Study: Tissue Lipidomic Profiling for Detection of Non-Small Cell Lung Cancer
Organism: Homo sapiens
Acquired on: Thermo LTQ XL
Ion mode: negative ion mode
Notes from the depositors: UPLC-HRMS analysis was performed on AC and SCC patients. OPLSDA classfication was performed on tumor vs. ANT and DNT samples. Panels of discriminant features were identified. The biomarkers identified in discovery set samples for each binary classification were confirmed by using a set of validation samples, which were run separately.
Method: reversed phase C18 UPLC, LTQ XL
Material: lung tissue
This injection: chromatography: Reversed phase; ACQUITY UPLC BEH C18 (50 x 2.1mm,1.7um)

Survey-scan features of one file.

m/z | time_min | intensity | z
137.023 | 1.30 | 4.6e4 | -
162.831 | 1.30 | 4.6e4 | -
472.986 | 1.30 | 4.5e4 | -
457.011 | 1.30 | 4.5e4 | -
334.977 | 1.30 | 4.5e4 | -
219.004 | 1.30 | 4.4e4 | -
328.986 | 1.30 | 4.4e4 | -
528.993 | 1.30 | 4.3e4 | -
392.980 | 1.30 | 4.1e4 | -
401.246 | 1.32 | 1.7e5 | -
667.308 | 1.32 | 1.3e5 | -
699.245 | 1.32 | 1.0e5 | -
132.019 | 1.32 | 8.8e4 | -
456.992 | 1.32 | 7.2e4 | -
146.907 | 1.32 | 6.3e4 | -
572.998 | 1.32 | 6.1e4 | -
459.008 | 1.32 | 6.0e4 | -
637.011 | 1.32 | 5.7e4 | -
356.980 | 1.32 | 5.7e4 | -
344.979 | 1.32 | 5.6e4 | -
371.013 | 1.32 | 5.3e4 | -
425.004 | 1.32 | 5.2e4 | -
509.005 | 1.32 | 5.1e4 | -
596.999 | 1.32 | 4.7e4 | -
274.976 | 1.32 | 4.3e4 | -
297.243 | 1.35 | 1.8e5 | -
163.060 | 1.35 | 1.1e5 | -
277.217 | 1.35 | 1.0e5 | -
118.040 | 1.35 | 7.5e4 | -
529.011 | 1.35 | 5.7e4 | -
516.993 | 1.35 | 5.2e4 | -
526.995 | 1.35 | 4.8e4 | -
391.285 | 1.35 | 4.2e4 | -
496.376 | 1.38 | 7.4e4 | -
521.005 | 1.38 | 5.2e4 | -
464.316 | 1.41 | 1.8e5 | -
498.380 | 1.41 | 1.2e5 | -
240.855 | 1.43 | 2.4e5 | -
453.105 | 1.43 | 1.7e5 | -
254.774 | 1.43 | 1.7e5 | -
455.102 | 1.43 | 1.1e5 | -
248.887 | 1.43 | 6.2e4 | -
463.134 | 1.43 | 5.8e4 | -
241.056 | 1.46 | 1.5e5 | -
488.314 | 1.46 | 1.2e5 | -
180.878 | 1.46 | 9.4e4 | -
191.854 | 1.46 | 6.6e4 | -
240.058 | 1.49 | 1.6e5 | -
314.077 | 1.49 | 1.1e5 | -
224.027 | 1.49 | 1.0e5 | -
165.040 | 1.49 | 9.6e4 | -
315.075 | 1.49 | 9.1e4 | -
225.024 | 1.49 | 7.5e4 | -
157.051 | 1.49 | 7.5e4 | -
246.981 | 1.49 | 7.4e4 | -
437.004 | 1.49 | 7.0e4 | -
165.891 | 1.49 | 6.6e4 | -
278.988 | 1.49 | 6.4e4 | -
197.889 | 1.49 | 6.2e4 | -
411.007 | 1.49 | 6.1e4 | -
619.022 | 1.49 | 5.2e4 | -
156.056 | 1.49 | 5.1e4 | -
162.845 | 1.49 | 4.8e4 | -
310.994 | 1.49 | 4.5e4 | -
437.267 | 1.52 | 1.7e5 | -
178.919 | 1.52 | 1.3e5 | -
375.185 | 1.52 | 1.1e5 | -
427.090 | 1.52 | 1.0e5 | -
487.020 | 1.52 | 9.9e4 | -
188.997 | 1.52 | 7.6e4 | -
304.986 | 1.52 | 6.8e4 | -
454.108 | 1.52 | 6.5e4 | -
549.017 | 1.52 | 5.3e4 | -
168.835 | 1.52 | 5.2e4 | -
381.017 | 1.52 | 4.8e4 | -
558.333 | 1.54 | 2.4e5 | -
508.340 | 1.54 | 2.1e5 | -
373.010 | 1.54 | 1.8e5 | -
714.292 | 1.54 | 1.4e5 | -
182.896 | 1.54 | 1.4e5 | -
360.267 | 1.54 | 1.3e5 | -
585.339 | 1.54 | 1.3e5 | -
489.278 | 1.54 | 9.9e4 | -
452.112 | 1.54 | 8.9e4 | -
273.016 | 1.54 | 8.7e4 | -
433.010 | 1.54 | 8.4e4 | -
473.306 | 1.54 | 7.6e4 | -
235.926 | 1.54 | 7.5e4 | -
158.035 | 1.54 | 6.5e4 | -
493.011 | 1.54 | 6.1e4 | -
515.014 | 1.54 | 5.9e4 | -
567.008 | 1.54 | 5.7e4 | -
257.002 | 1.54 | 5.7e4 | -
390.982 | 1.54 | 5.2e4 | -
615.009 | 1.54 | 4.8e4 | -
636.349 | 1.57 | 2.7e5 | 1
339.209 | 1.57 | 2.5e5 | -
371.220 | 1.57 | 2.3e5 | -
369.301 | 1.57 | 2.3e5 | -
409.278 | 1.57 | 1.6e5 | -
